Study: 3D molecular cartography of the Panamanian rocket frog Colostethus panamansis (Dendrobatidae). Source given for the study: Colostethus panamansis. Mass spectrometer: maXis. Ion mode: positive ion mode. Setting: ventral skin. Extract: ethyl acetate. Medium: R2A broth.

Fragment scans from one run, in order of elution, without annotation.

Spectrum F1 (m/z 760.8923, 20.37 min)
[158.978,345],[216.941,359],[218.943,246],[226.973,999],[283.009,68],[284.933,107],[352.932,196],[362.957,80],[420.922,108],[430.943,72].

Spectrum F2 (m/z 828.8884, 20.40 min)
[158.978,122],[216.943,447],[226.973,999],[294.972,190],[352.937,367],[354.923,124],[362.962,202],[420.926,112],[422.920,128],[488.914,109].

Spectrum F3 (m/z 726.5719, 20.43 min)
[164.023,999],[226.976,174],[563.556,813],[564.556,150],[585.546,614],[586.549,169],[587.554,144],[589.575,431],[683.526,262],[726.571,975].

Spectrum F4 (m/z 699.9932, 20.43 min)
[158.978,212],[205.139,217],[212.185,209],[226.971,738],[341.239,242],[362.973,255],[430.956,193],[454.332,309],[563.553,999],[567.412,166].

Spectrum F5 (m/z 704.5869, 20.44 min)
[95.090,38],[109.112,33],[135.130,46],[158.976,55],[226.972,130],[239.258,67],[294.306,74],[563.554,999],[564.556,418],[565.555,114].

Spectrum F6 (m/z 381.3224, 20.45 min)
[112.084,175],[180.117,103],[225.180,128],[234.136,164],[279.187,138],[291.197,595],[292.197,166],[336.260,880],[337.268,123],[381.322,999].

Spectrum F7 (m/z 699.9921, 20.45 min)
[164.018,99],[184.186,196],[212.181,193],[226.969,151],[341.238,226],[342.237,85],[454.337,420],[563.555,999],[567.430,157],[610.418,79].

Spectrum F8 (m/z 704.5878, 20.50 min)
[109.112,29],[137.148,29],[233.245,30],[239.257,71],[294.307,40],[313.303,43],[325.302,60],[563.556,999],[564.560,509],[565.564,105].

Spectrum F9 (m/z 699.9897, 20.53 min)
[184.184,324],[205.137,337],[212.184,936],[341.237,999],[426.339,161],[454.337,544],[455.334,255],[563.555,749],[567.418,435],[568.427,160].

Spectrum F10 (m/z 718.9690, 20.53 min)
[549.357,97],[575.555,327],[576.552,82],[577.575,269],[578.578,158],[602.904,150],[616.903,111],[652.951,83],[709.974,84],[718.973,999].

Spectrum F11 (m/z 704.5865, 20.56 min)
[239.259,61],[295.315,105],[314.304,65],[341.240,90],[342.242,70],[563.554,999],[564.560,368],[567.439,66],[608.803,70],[622.094,91].
